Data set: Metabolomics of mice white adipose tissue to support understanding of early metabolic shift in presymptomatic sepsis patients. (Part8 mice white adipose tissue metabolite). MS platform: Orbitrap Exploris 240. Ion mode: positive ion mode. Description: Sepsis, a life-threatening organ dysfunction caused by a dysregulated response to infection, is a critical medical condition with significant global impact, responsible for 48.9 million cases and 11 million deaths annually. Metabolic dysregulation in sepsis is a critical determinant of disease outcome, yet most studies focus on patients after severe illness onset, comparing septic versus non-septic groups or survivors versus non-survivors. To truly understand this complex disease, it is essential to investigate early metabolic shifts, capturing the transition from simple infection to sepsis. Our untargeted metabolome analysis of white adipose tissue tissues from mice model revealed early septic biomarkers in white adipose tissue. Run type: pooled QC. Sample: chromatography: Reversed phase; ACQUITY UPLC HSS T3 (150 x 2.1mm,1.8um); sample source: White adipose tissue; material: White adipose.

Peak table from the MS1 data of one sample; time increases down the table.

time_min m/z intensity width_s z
5.22 244.191 7.0e5 3 -
5.22 451.276 2.5e5 3 -
5.22 359.240 1.3e5 3 -
5.22 619.004 9.0e4 4 -
5.22 464.506 7.4e4 3 -
5.23 310.140 4.2e5 3 -
5.23 373.185 3.5e5 3 -
5.23 276.144 1.8e5 3 -
5.23 331.234 1.6e5 3 -
5.24 89.060 4.0e5 7 -
5.24 86.096 2.3e5 4 -
5.24 605.704 7.5e4 3 -
5.25 306.060 6.2e5 3 -
5.25 160.076 5.4e5 3 -
5.25 153.041 4.6e5 3 -
5.25 153.054 4.2e5 3 -
5.25 135.030 2.2e5 3 -
5.25 347.052 1.5e5 3 -
5.25 380.185 9.9e4 3 -
5.25 549.617 9.2e4 2 3
5.25 110.035 9.1e4 3 -
5.25 177.102 7.9e4 3 -
5.26 219.134 2.4e5 3 -
5.26 260.160 2.3e5 2 -
5.26 282.142 1.6e5 3 -
5.26 624.880 1.2e5 3 -
5.26 171.113 9.9e4 3 -
5.26 283.129 9.6e4 3 -
5.26 349.050 8.4e4 3 -
5.28 165.031 3.0e5 8 -
5.29 359.240 3.9e5 3 1
5.29 462.269 3.3e5 4 2
5.29 240.144 1.1e5 7 -
5.29 149.081 9.1e4 19 -
5.30 253.118 4.2e5 3 -
5.31 132.102 8.3e5 3 -
5.31 72.081 6.4e5 3 -
5.31 488.283 1.7e5 3 -
5.31 235.111 1.3e5 3 -
5.32 122.096 9.7e4 8 -
5.33 323.039 4.5e5 3 -
5.33 133.050 2.4e5 3 -
5.33 419.002 2.1e5 3 2
5.33 419.253 1.7e5 3 -
5.33 576.307 1.7e5 3 3
5.33 136.014 1.3e5 2 -
5.33 209.092 1.1e5 3 -
5.33 450.247 8.9e4 3 -
5.33 301.679 7.1e4 3 -
5.35 362.086 4.9e5 3 -
5.35 446.016 2.9e5 3 -
5.35 539.326 2.8e5 3 3
5.35 368.073 1.9e5 3 -
5.35 389.251 1.8e5 3 -
5.35 445.008 1.7e5 2 -
5.35 345.225 1.6e5 3 -
5.35 445.196 1.5e5 2 -
5.35 836.997 1.4e5 3 -
5.35 292.133 1.3e5 3 -
5.35 297.108 1.1e5 3 -
5.35 69.034 7.6e4 3 -
5.36 294.145 7.2e5 3 -
5.36 235.658 2.7e5 3 -
5.36 567.005 2.0e5 3 3
5.36 276.108 1.9e5 10 1
5.36 201.123 1.7e5 3 -
5.36 311.124 1.1e5 3 -
5.36 87.044 7.3e4 19 -
5.37 290.160 3.0e5 3 -
5.37 250.144 2.9e5 7 1
5.37 416.262 1.6e5 3 -
5.37 276.180 1.4e5 3 -
5.37 239.132 9.7e4 3 -
5.37 563.340 9.0e4 3 -
5.38 303.145 3.5e5 3 -
5.38 220.146 1.7e5 2 -
5.39 98.175 7.9e5 3 -
5.39 294.181 2.3e5 3 -
5.39 624.711 1.8e5 3 3
5.39 150.055 1.5e5 3 -
5.39 101.060 1.1e5 8 -
5.39 81.148 9.9e4 2 -
5.40 375.235 1.6e5 3 -
5.40 97.169 1.3e5 3 -
5.40 397.172 1.3e5 3 -
5.41 474.267 1.3e5 3 -
5.41 199.108 7.8e4 3 -
5.43 267.134 3.8e5 3 -
5.43 149.961 8.9e4 131 -
5.44 81.033 4.9e5 3 -
5.44 113.000 4.7e5 3 -
5.44 354.106 3.1e5 3 -
5.44 127.050 3.0e5 3 -
5.44 260.160 2.6e5 3 -
5.44 452.250 2.2e5 3 -
5.44 144.066 2.2e5 3 -
5.44 309.161 1.9e5 2 -
5.44 235.111 1.6e5 2 -
5.44 359.061 1.5e5 3 -
5.44 167.082 1.4e5 3 -
5.44 239.043 1.3e5 3 -
5.44 437.004 9.6e4 3 -
5.44 76.039 7.8e4 4 -
5.45 88.112 6.3e5 3 -
5.45 298.115 3.2e5 3 -
5.45 274.091 2.2e5 3 -
5.45 116.071 2.0e5 8 -
5.45 457.762 1.9e5 2 -
5.45 296.116 1.2e5 3 -
5.45 71.086 1.1e5 3 -
5.45 239.175 8.0e4 5 -
5.46 330.185 3.1e5 3 2
5.46 144.138 2.3e5 3 -
5.46 281.113 1.9e5 3 -
5.46 100.112 1.1e5 95 -
5.47 74.096 3.7e5 51 -
5.47 138.128 3.5e5 4 1
5.47 465.292 3.5e5 3 2
5.47 288.203 2.6e5 3 -
5.47 265.195 2.1e5 3 -
5.47 522.985 1.1e5 3 -
5.48 340.198 1.6e5 3 -
5.49 252.159 6.9e5 7 1
5.49 239.149 2.4e5 5 -
5.49 806.802 2.3e5 3 -
5.49 256.175 1.7e5 3 -
5.49 393.225 1.3e5 3 -
5.49 807.136 1.3e5 5 -
5.51 496.628 2.9e5 3 3
5.51 806.634 2.5e5 4 3
5.51 419.316 1.0e5 87 -
5.51 391.997 8.4e4 4 -
5.51 283.263 7.0e4 154 -
5.52 746.435 8.2e5 3 -
5.52 596.295 6.2e5 2 -
5.52 138.093 4.7e5 3 -
5.52 175.134 4.5e5 3 -
5.52 109.092 3.9e5 3 -
5.52 744.438 3.6e5 3 2
5.52 582.012 2.7e5 3 3
5.52 595.289 2.5e5 3 -
5.52 745.432 2.2e5 3 -
5.52 423.167 2.0e5 3 -
5.52 638.759 1.9e5 2 -
5.52 446.182 1.9e5 3 -
5.52 627.303 1.9e5 3 -
5.52 129.128 1.9e5 3 -
5.52 136.081 1.8e5 3 -
5.52 447.189 1.6e5 2 -
5.52 258.089 1.5e5 3 -
5.52 215.139 1.4e5 6 -
5.52 315.064 1.4e5 3 -
5.52 113.087 1.4e5 3 -
5.52 108.086 1.2e5 3 -
5.52 212.092 1.1e5 3 -
5.52 272.066 9.7e4 3 -
5.52 385.212 9.4e4 3 -
5.53 643.275 8.2e5 3 1
5.53 126.118 8.2e5 3 -
5.53 243.097 6.8e5 3 -
5.53 664.172 3.6e5 3 1
5.53 195.112 3.0e5 3 -
5.53 470.146 2.8e5 3 -
5.53 155.097 1.8e5 3 -
5.53 81.033 1.8e5 3 -
5.53 400.178 1.7e5 3 -
5.53 117.055 1.6e5 3 -
5.53 110.098 1.5e5 3 -
5.53 968.159 1.5e5 3 -
5.53 291.064 1.1e5 3 -
5.53 871.325 1.0e5 5 -
5.53 230.183 9.1e4 33 -
5.53 967.960 9.0e4 3 -
5.54 507.170 6.5e5 3 -
5.54 172.124 2.8e5 3 -
5.54 221.095 2.6e5 3 -
5.54 281.053 2.5e5 4 -
5.54 360.214 2.5e5 2 -
5.54 225.196 1.6e5 2 -
5.54 296.043 1.1e5 4 -
5.54 273.055 9.4e4 3 -
5.55 624.818 7.8e4 4 -
5.56 373.281 7.7e5 3 1
5.56 209.102 4.5e5 3 -
5.56 233.150 3.5e5 3 -
5.56 100.076 2.4e5 25 -
5.56 227.139 1.5e5 3 -
5.56 171.113 1.3e5 3 -
5.56 421.256 1.2e5 3 -
5.56 163.096 1.2e5 3 -
5.56 231.084 1.1e5 3 -
5.56 368.145 7.1e4 4 -
5.57 188.068 6.2e5 3 -
5.57 149.060 4.4e5 3 -
5.57 266.011 3.9e5 3 -
5.57 131.049 2.9e5 3 -
5.57 208.133 2.7e5 5 1
5.57 399.193 2.2e5 3 -
5.57 487.257 2.0e5 3 2
5.57 604.331 1.8e5 3 3
5.57 103.054 1.5e5 3 -
5.57 658.841 1.5e5 3 -
5.57 349.154 1.4e5 3 -
5.57 453.500 1.2e5 3 -
5.57 184.170 1.1e5 3 -
5.58 249.127 7.9e5 3 1
5.58 453.751 1.4e5 3 -
5.58 373.256 1.4e5 3 -
5.59 384.772 5.6e5 3 2
5.59 389.251 3.2e5 5 -
5.59 418.753 3.1e5 3 2
5.59 256.850 1.4e5 2 -
5.59 361.245 9.0e4 2 -
5.61 300.217 4.2e5 3 -
5.61 221.170 4.0e5 3 -
5.61 417.246 1.1e5 3 -
5.61 555.307 8.3e4 3 -
5.62 545.306 3.5e5 3 3
5.62 260.160 3.1e5 3 -
5.62 222.149 2.2e5 4 -
5.62 542.330 9.1e4 3 -
5.62 688.156 7.5e4 6 -
5.63 480.257 2.8e5 3 -
5.63 264.159 1.3e5 3 -
5.63 88.968 1.2e5 125 -
5.63 242.150 7.1e4 3 -
5.64 263.889 1.4e5 55 -
5.64 203.139 1.3e5 3 -
5.64 467.348 1.0e5 3 -
5.64 290.171 8.9e4 3 -
5.64 234.178 8.8e4 3 -
5.65 253.118 6.5e5 3 -
5.65 295.129 5.4e5 3 -
5.65 344.685 1.0e5 3 -
5.65 136.076 8.0e4 3 -
5.66 785.452 2.1e5 4 -
5.66 785.286 1.7e5 3 3
5.66 785.787 1.4e5 3 -
5.66 471.510 1.1e5 3 -
5.66 315.706 1.1e5 3 -
5.66 471.259 1.0e5 3 -
5.66 673.533 8.9e4 4 -
5.66 180.102 8.5e4 7 -
5.66 136.112 7.1e4 10 -
5.66 673.675 7.1e4 3 -
5.67 281.150 8.1e5 3 1
5.67 217.105 5.8e5 3 -
5.67 177.112 5.2e5 3 -
5.67 398.141 2.9e5 3 -
5.67 107.070 2.7e5 5 -
5.67 212.149 1.3e5 3 -
5.67 127.075 1.2e5 3 -
5.67 673.389 1.1e5 3 -
5.67 286.176 9.5e4 3 -
5.67 673.246 8.1e4 5 -
5.68 241.215 3.4e5 3 2
5.68 475.312 3.3e5 3 2
5.68 265.645 2.3e5 3 2
5.68 189.123 8.1e4 3 -
5.70 494.261 4.1e5 3 1
5.70 377.146 2.2e5 3 -
5.70 137.046 1.5e5 4 -
5.70 251.077 1.0e5 3 -
5.71 437.251 4.0e5 3 -
5.71 494.746 3.4e5 3 2
5.71 395.561 1.7e5 3 3
5.71 264.873 1.7e5 67 -
5.71 418.907 1.2e5 3 -
5.71 402.271 8.7e4 3 -
5.72 233.149 1.2e5 3 -
5.73 203.139 6.1e5 3 -
5.73 246.145 4.9e5 3 -
5.73 306.197 2.6e5 3 -
5.73 321.882 2.4e5 3 3
5.73 286.182 1.8e5 3 -
5.74 481.798 2.5e5 3 2
5.74 321.535 1.8e5 3 3
5.74 229.118 9.2e4 3 -
5.74 250.144 8.1e4 9 -
5.75 256.850 7.8e5 3 3
5.75 380.193 3.7e5 3 2
5.75 300.202 3.0e5 3 -
5.75 373.281 2.0e5 3 -
5.77 372.170 2.7e5 3 -
5.77 293.191 2.0e5 3 -
5.77 494.264 2.0e5 3 2
5.77 585.375 1.7e5 3 -
5.77 331.692 1.5e5 3 -
5.77 283.175 1.5e5 3 -
5.77 558.325 1.4e5 3 -
5.77 264.188 1.3e5 3 -
5.77 505.255 1.2e5 3 2
5.78 528.994 2.1e5 3 3
5.78 281.150 1.7e5 3 -
5.79 202.107 7.7e5 3 -
5.79 90.055 5.0e5 3 -
5.79 243.134 4.5e5 3 -
5.79 242.150 3.8e5 3 -
5.79 184.097 2.7e5 3 -
5.79 664.786 2.6e5 4 2
5.79 595.324 2.3e5 3 2
5.79 258.074 1.9e5 3 -
5.79 282.142 1.2e5 3 -
5.79 261.145 1.1e5 3 -
5.79 423.224 1.1e5 3 -
5.79 360.213 1.0e5 3 -
5.79 500.318 8.5e4 2 -
5.80 237.123 8.2e5 3 1
5.80 269.159 4.6e5 5 1
5.80 240.079 3.0e5 3 -
5.80 265.196 9.5e4 3 -
5.81 228.121 5.5e5 3 -
5.81 249.127 3.8e5 3 -
5.81 517.275 2.0e5 3 2
5.81 393.253 1.9e5 3 -
5.81 459.256 1.7e5 3 2
5.81 384.115 1.2e5 2 -
5.81 379.198 1.1e5 3 -
5.82 193.138 2.8e5 3 -
5.82 179.070 2.8e5 3 -
5.82 136.076 1.2e5 3 -
5.83 196.170 2.7e5 4 -
5.83 189.123 2.6e5 3 -
5.83 234.178 2.4e5 3 -
5.83 467.348 1.7e5 3 -
5.83 404.193 9.0e4 3 -
5.83 758.109 7.7e4 3 3
5.85 223.108 3.9e5 4 -
5.85 254.094 1.5e5 3 -
5.85 165.112 7.2e4 7 -
5.86 132.102 3.8e5 3 -
5.86 568.809 2.5e5 3 2
5.86 299.190 2.0e5 3 -
5.86 373.256 1.1e5 5 -
5.86 185.128 8.6e4 4 -
5.86 379.542 7.4e4 3 -
5.87 115.039 8.1e5 3 -
5.87 401.287 1.6e5 3 -
5.87 157.133 1.2e5 3 -
5.87 87.044 1.1e5 15 -
5.88 300.217 7.7e5 3 -
5.88 235.111 2.5e5 3 -
5.88 145.086 2.2e5 3 -
5.88 739.656 8.9e4 3 -
5.88 83.086 7.8e4 4 -
5.89 659.823 2.3e5 4 2
5.89 609.643 2.2e5 3 3
5.89 304.176 1.9e5 7 -
5.89 252.109 1.4e5 4 -
5.89 306.145 9.7e4 3 -
5.90 117.091 1.3e5 6 -
5.90 595.302 1.2e5 3 2
5.90 792.249 1.1e5 3 -
5.90 157.083 1.1e5 4 -
5.90 792.049 9.9e4 3 -
5.91 269.160 3.9e5 3 -
5.91 270.155 2.8e5 3 -
5.91 501.754 2.4e5 3 -
5.91 281.099 1.9e5 3 -
5.91 235.118 8.0e4 4 -
5.91 663.354 7.4e4 3 3
5.93 258.170 4.6e5 3 -
5.93 300.200 1.2e5 3 -
5.93 375.767 9.7e4 3 -
5.94 293.191 6.4e5 3 2
5.94 85.065 3.5e5 3 -
5.94 159.102 3.3e5 4 -
5.94 585.375 2.8e5 3 -
5.94 264.188 2.8e5 2 -
5.94 110.060 2.3e5 3 -
5.94 276.181 1.9e5 3 -
5.94 279.198 9.0e4 3 -
5.95 231.170 7.0e5 3 -
5.95 376.187 2.4e5 4 1
5.95 389.205 2.1e5 4 -
5.95 344.211 1.9e5 3 -
5.95 95.060 1.9e5 4 -
5.95 313.122 1.9e5 4 -
5.96 250.093 7.8e5 3 -
5.96 526.361 4.2e5 3 2
5.96 344.228 3.5e5 3 -
5.96 288.192 2.6e5 3 -
5.96 414.235 2.4e5 3 -
5.96 663.143 1.9e5 3 -
5.96 717.878 1.1e5 3 -
5.96 310.174 1.1e5 3 -
5.96 400.233 1.1e5 3 -
5.96 662.892 1.0e5 3 2
5.96 530.716 8.8e4 3 -
5.97 351.693 2.0e5 3 -
5.97 361.198 1.5e5 3 -
5.97 159.065 9.7e4 3 -
5.98 261.144 6.2e5 3 -
5.98 165.112 2.3e5 3 -
5.98 183.149 1.5e5 3 -
5.98 473.572 1.2e5 3 3
5.98 103.075 9.9e4 4 -
5.98 360.213 9.4e4 5 -
5.98 709.855 9.1e4 5 2
6.00 580.620 8.4e5 3 3
